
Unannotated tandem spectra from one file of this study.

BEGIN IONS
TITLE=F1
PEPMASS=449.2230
434.0500 999
329.0500 270
357.1300 259
312.1700 42
END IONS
